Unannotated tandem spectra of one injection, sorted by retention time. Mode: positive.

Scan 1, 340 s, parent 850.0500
mz_values <- c(850.0407, 830.0693, 810.0002, 809.0241, 807.9954, 802.0256, 767.1358, 765.9496, 695.9894, 675.9838, 543.9589, 451.9493, 449.9447, 299.2738, 258.9633, 221.9542, 175.9857, 155.9799)
intensity_values <- c(20, 13, 16, 14, 100, 13, 14, 14, 28, 19, 16, 17, 13, 12, 12, 14, 11, 16)

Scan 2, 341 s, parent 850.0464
mz_values <- c(815.0983, 808.9896, 807.9919, 807.9207, 765.9291, 751.0932, 603.9916, 471.9581, 391.1649, 362.2151, 358.9239, 317.9400, 297.0945, 278.9632, 273.1322, 269.0145, 261.9107, 248.9089)
intensity_values <- c(10, 15, 100, 8, 9, 8, 13, 14, 9, 8, 9, 10, 8, 8, 8, 12, 12, 15)

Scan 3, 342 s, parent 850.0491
mz_values <- c(850.0422, 809.0306, 808.0247, 807.9877, 733.3849, 680.2744, 675.9840, 657.9845, 655.9903, 610.6480, 563.9561, 558.7672, 537.1976, 523.9476, 431.9369, 346.9109, 320.9120, 299.9303)
intensity_values <- c(41, 10, 61, 100, 13, 14, 15, 13, 11, 12, 13, 9, 12, 9, 15, 13, 10, 15)

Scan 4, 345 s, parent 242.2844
mz_values <- c(242.2870, 232.0790, 189.1637, 165.1010, 157.0424, 96.9880)
intensity_values <- c(100, 8, 17, 19, 13, 12)

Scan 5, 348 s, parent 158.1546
mz_values <- c(158.1535, 139.1092, 102.0937, 97.0634, 90.9759, 87.0933)
intensity_values <- c(100, 17, 42, 12, 26, 22)

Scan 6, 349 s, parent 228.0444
mz_values <- c(228.0441, 210.1430, 209.1444, 184.9588, 181.9526, 167.1437, 149.0548, 129.0955)
intensity_values <- c(100, 9, 8, 11, 17, 12, 14, 8)

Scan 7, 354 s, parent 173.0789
mz_values <- c(173.0773, 167.9469, 154.0900, 139.0646, 137.0566, 131.9290, 131.0309, 128.0125)
intensity_values <- c(100, 13, 9, 14, 7, 4, 10, 7)

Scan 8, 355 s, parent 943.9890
mz_values <- c(943.9799, 926.9455, 911.0723, 835.2039, 790.6068, 685.4397, 647.1360, 640.9001, 599.2819, 539.7484, 454.1362, 332.9945, 195.0959)
intensity_values <- c(100, 11, 13, 8, 12, 16, 8, 6, 17, 13, 24, 10, 20)

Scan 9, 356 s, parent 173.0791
mz_values <- c(173.0776, 139.1117, 131.0342, 85.1044)
intensity_values <- c(100, 8, 26, 2)

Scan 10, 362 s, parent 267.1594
mz_values <- c(267.1559, 248.1820, 228.0408, 225.2132, 181.1257, 171.0138, 145.1000, 123.1174, 100.0721, 98.9852)
intensity_values <- c(100, 13, 9, 14, 14, 9, 15, 14, 21, 18)

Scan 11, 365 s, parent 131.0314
mz_values <- c(131.0322, 118.9675, 112.9675, 99.0024)
intensity_values <- c(100, 13, 16, 10)

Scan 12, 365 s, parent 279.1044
mz_values <- c(279.1034, 277.1793, 263.1312, 261.2518, 261.1836, 249.0680, 225.1478, 219.1737, 209.1561, 206.0900, 174.0438, 173.0410, 163.0794, 157.0491, 149.0228, 117.0715, 115.0784, 99.0072)
intensity_values <- c(46, 10, 8, 13, 13, 11, 10, 23, 7, 13, 20, 100, 10, 14, 13, 8, 11, 16)

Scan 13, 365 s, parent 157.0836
mz_values <- c(157.0829, 157.0459, 156.0885)
intensity_values <- c(100, 35, 23)

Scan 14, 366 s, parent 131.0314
mz_values <- c(131.0305, 113.0584, 99.0075)
intensity_values <- c(100, 9, 19)

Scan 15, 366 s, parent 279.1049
mz_values <- c(277.1900, 263.0489, 237.1030, 231.0776, 221.0799, 191.0887, 177.0940, 175.0335, 174.0424, 173.0405, 172.0763, 167.0895, 157.0459, 149.0263, 130.0222, 107.0715, 101.0569, 81.0305)
intensity_values <- c(9, 8, 9, 8, 8, 14, 10, 9, 7, 100, 7, 9, 12, 20, 10, 14, 11, 10)

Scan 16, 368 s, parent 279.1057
mz_values <- c(263.8830, 262.2477, 261.2354, 256.9336, 239.2067, 236.1289, 221.0850, 206.0368, 173.0425, 151.1090, 139.0700, 127.0358, 115.1127, 107.0734, 105.0343, 99.0058, 81.0291)
intensity_values <- c(22, 31, 33, 14, 27, 10, 54, 25, 100, 18, 11, 19, 33, 35, 41, 30, 60)

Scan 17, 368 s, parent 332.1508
mz_values <- c(330.3186, 317.1678, 315.2918, 315.2445, 313.3017, 311.1898, 307.2117, 292.2271, 288.0139, 281.2329, 280.2232, 277.2049, 239.2332, 233.0766, 173.0945, 149.0589, 121.0879, 77.0046)
intensity_values <- c(15, 10, 12, 12, 15, 8, 13, 8, 12, 7, 15, 9, 15, 20, 17, 100, 15, 14)

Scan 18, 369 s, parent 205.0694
mz_values <- c(205.0681, 188.0549, 187.1320, 187.0982, 186.1141, 175.0195, 154.9842, 123.0806, 115.0773, 109.0643, 99.0070)
intensity_values <- c(88, 9, 13, 16, 6, 43, 9, 10, 17, 12, 100)

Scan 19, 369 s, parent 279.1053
mz_values <- c(279.1021, 277.1877, 261.2417, 259.2119, 242.1477, 221.1200, 220.9317, 219.2128, 219.1778, 206.0409, 205.0966, 201.0736, 175.0381, 174.0475, 173.0424, 157.0444, 149.0261, 99.0038)
intensity_values <- c(27, 6, 17, 7, 9, 5, 5, 7, 5, 4, 7, 4, 7, 9, 100, 5, 7, 17)

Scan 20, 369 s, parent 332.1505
mz_values <- c(316.1174, 315.1093, 314.0904, 301.0518, 248.0247, 245.8778, 234.0503, 225.0475, 211.0998, 197.1565, 197.0827, 179.1078, 176.9871, 169.0815, 150.0600, 149.0593, 135.1193, 105.0343)
intensity_values <- c(7, 9, 6, 7, 7, 7, 7, 9, 9, 12, 8, 7, 10, 8, 23, 100, 14, 7)

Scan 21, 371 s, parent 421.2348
mz_values <- c(421.2367, 419.2091, 418.3692, 387.2066, 375.2237, 321.1516, 317.2138, 315.1753, 299.1434, 263.1239, 251.1579, 195.1350, 195.0385, 171.1405, 146.9805, 137.0797, 128.1537, 125.0841)
intensity_values <- c(100, 7, 7, 7, 7, 23, 8, 7, 6, 6, 11, 7, 5, 11, 7, 9, 10, 12)

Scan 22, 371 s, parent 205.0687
mz_values <- c(205.0693, 194.2430, 193.9893, 189.1219, 187.0952, 176.0199, 175.0233, 169.1223, 169.0865, 157.0375, 144.9821, 124.9494, 121.0999, 99.0041, 81.0307, 80.9462)
intensity_values <- c(77, 11, 11, 10, 9, 20, 35, 12, 10, 9, 10, 5, 10, 100, 12, 11)

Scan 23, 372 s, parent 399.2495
mz_values <- c(399.2549, 397.2276, 370.2025, 363.2059, 303.1016, 300.1596, 299.1679, 299.1330, 296.3150, 287.9689, 242.2803, 232.1314, 212.2157, 204.0071, 199.0680, 143.0011, 107.0814)
intensity_values <- c(100, 14, 13, 12, 19, 16, 58, 12, 13, 23, 17, 15, 17, 9, 13, 16, 26)

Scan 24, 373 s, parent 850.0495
mz_values <- c(850.0516, 810.0045, 809.0133, 807.9948, 807.0199, 766.9844, 675.9881, 659.4977, 636.9960, 532.9795, 497.2108, 431.9438, 359.9362, 276.9801, 250.9226, 225.8882, 175.9954, 117.0919)
intensity_values <- c(51, 16, 12, 100, 13, 12, 33, 10, 12, 9, 9, 17, 9, 14, 11, 13, 18, 14)

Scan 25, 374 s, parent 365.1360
mz_values <- c(365.1404, 363.2214, 363.1885, 347.1890, 325.1937, 305.1981, 304.0385, 281.0099, 268.9000, 251.2018, 251.0887, 240.1795, 197.0106, 191.1799, 156.1434, 152.0669, 113.1285, 113.0609)
intensity_values <- c(100, 8, 7, 6, 6, 5, 8, 11, 8, 7, 9, 9, 7, 7, 10, 7, 8, 8)

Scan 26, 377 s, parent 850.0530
mz_values <- c(809.0137, 808.0070, 777.2738, 675.9957, 655.9906, 563.9698, 453.1208, 451.1812, 411.9488, 409.9451, 391.9531, 319.9266, 256.9655, 247.9321, 236.9567, 227.9289, 182.9758, 161.0360)
intensity_values <- c(10, 100, 7, 18, 8, 12, 6, 7, 7, 8, 11, 6, 9, 6, 9, 9, 10, 8)

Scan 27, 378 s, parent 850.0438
mz_values <- c(850.0536, 812.5084, 810.0143, 809.0153, 807.9951, 765.9655, 675.9928, 656.5177, 564.8548, 563.9690, 359.9580, 359.2465, 319.9471, 313.1562, 300.2646, 299.9318, 297.9363, 248.9091)
intensity_values <- c(41, 16, 13, 34, 100, 15, 20, 12, 17, 17, 29, 12, 13, 12, 15, 12, 18, 13)

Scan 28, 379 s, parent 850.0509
mz_values <- c(829.3779, 809.0201, 807.9990, 807.7850, 765.9460, 695.9796, 676.9719, 592.9108, 563.9575, 500.9906, 474.9058, 462.9745, 452.8367, 431.9376, 368.9799, 359.9464, 339.9324, 211.0139)
intensity_values <- c(7, 10, 100, 7, 11, 6, 8, 8, 8, 11, 11, 10, 6, 10, 13, 13, 9, 14)

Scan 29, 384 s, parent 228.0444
mz_values <- c(228.0428, 215.0616, 211.1324, 149.0609, 129.0495, 122.0631)
intensity_values <- c(100, 16, 10, 19, 20, 19)

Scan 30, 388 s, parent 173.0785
mz_values <- c(173.0796, 128.0999, 98.0710, 97.0607)
intensity_values <- c(100, 14, 13, 9)

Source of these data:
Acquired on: maXis
Run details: run type: blank
Data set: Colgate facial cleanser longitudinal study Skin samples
